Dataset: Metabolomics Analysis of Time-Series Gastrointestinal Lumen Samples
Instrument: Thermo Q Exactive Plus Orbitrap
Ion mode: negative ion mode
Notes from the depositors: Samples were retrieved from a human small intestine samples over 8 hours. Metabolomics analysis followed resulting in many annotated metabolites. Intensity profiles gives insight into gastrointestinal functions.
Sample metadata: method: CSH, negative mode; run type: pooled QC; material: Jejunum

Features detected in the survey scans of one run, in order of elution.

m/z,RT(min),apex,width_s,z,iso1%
448.9955,12.70,4.5e5,2,-,-
269.0876,12.70,4.2e5,6,-,-
194.9875,12.70,4.1e5,2,-,-
366.9924,12.70,3.7e5,2,-,-
262.9754,12.70,3.4e5,3,-,-
202.9862,12.70,3.3e5,7,-,-
332.0502,12.70,3.0e5,4,-,-
319.0015,12.70,2.2e5,3,-,-
363.0923,12.71,1.1e6,2,-,-
545.0143,12.71,1.1e6,2,-,-
627.0175,12.71,9.0e5,2,-,-
675.0223,12.71,8.7e5,2,-,-
577.0087,12.71,7.9e5,2,-,-
757.0254,12.71,6.6e5,2,-,-
212.1341,12.71,6.6e5,5,-,-
256.0822,12.71,6.5e5,3,-,-
316.9776,12.71,6.2e5,2,-,-
579.0039,12.71,6.2e5,3,-,-
480.9849,12.71,5.9e5,2,-,-
661.0073,12.71,5.6e5,2,-,-
743.0109,12.71,5.6e5,2,-,-
304.2116,12.71,4.7e5,4,-,-
485.0229,12.71,4.4e5,2,-,-
399.9788,12.71,4.2e5,3,-,-
825.0131,12.71,4.1e5,2,-,-
429.0130,12.71,3.9e5,2,-,-
562.9883,12.71,3.6e5,2,-,-
642.9790,12.71,3.5e5,2,-,-
401.0043,12.71,3.1e5,1,-,-
226.0535,12.71,1.4e5,11,-,-
591.0235,12.72,1.1e6,2,-,-
593.0192,12.72,1.1e6,2,-,-
413.0020,12.72,1.1e6,2,-,-
511.0160,12.72,1.1e6,2,1,9
316.1033,12.72,9.4e5,4,1,9
330.9990,12.72,8.4e5,2,-,-
115.9192,12.72,8.0e5,7,-,-
263.0118,12.72,7.7e5,2,-,-
495.0056,12.72,7.4e5,2,-,-
236.9703,12.72,7.3e5,2,-,-
656.9956,12.72,6.5e5,2,-,-
446.0271,12.72,6.3e5,6,-,-
398.9812,12.72,6.2e5,2,-,-
574.9916,12.72,5.8e5,2,-,-
497.0011,12.72,5.8e5,3,-,-
492.9892,12.72,5.1e5,2,-,-
410.9864,12.72,3.9e5,2,-,-
218.0053,12.72,3.6e5,4,-,-
181.0080,12.72,3.2e5,2,-,-
564.9874,12.72,1.8e5,4,-,-
156.9796,12.72,7.5e5,7,-,-
347.0104,12.72,2.7e5,2,-,-
344.1348,12.73,5.5e5,2,-,-
114.9347,12.73,3.9e5,2,-,-
351.0827,12.73,2.3e5,3,-,-
262.0203,12.74,2.7e5,5,-,-
186.0381,12.74,2.7e5,2,-,-
331.2664,12.74,2.0e5,3,-,-
341.1267,12.74,1.3e5,2,-,-
264.0158,12.74,2.7e5,3,-,-
116.9330,12.74,2.4e5,9,-,-
123.9006,12.76,1.6e5,4,-,-
146.9644,12.76,5.8e5,2,-,-
266.0115,12.76,1.4e5,3,-,-
114.9348,12.77,3.5e5,7,-,-
212.1280,12.78,9.9e5,3,-,-
214.0650,12.78,1.4e5,4,-,-
141.0224,12.79,2.0e5,6,-,-
198.8960,12.79,1.8e5,7,-,-
157.9693,12.80,2.1e5,9,-,-
212.1338,12.81,7.5e5,3,-,-
196.9005,12.81,1.7e5,3,-,-
328.9835,12.82,1.9e5,9,-,-
220.9910,12.83,1.5e5,5,-,-
212.0515,12.84,1.9e5,10,-,-
141.0091,12.84,1.4e5,9,-,-
137.0259,12.85,1.4e5,4,-,-
214.0652,12.88,1.2e5,5,-,-
124.9668,12.95,1.9e5,5,-,-
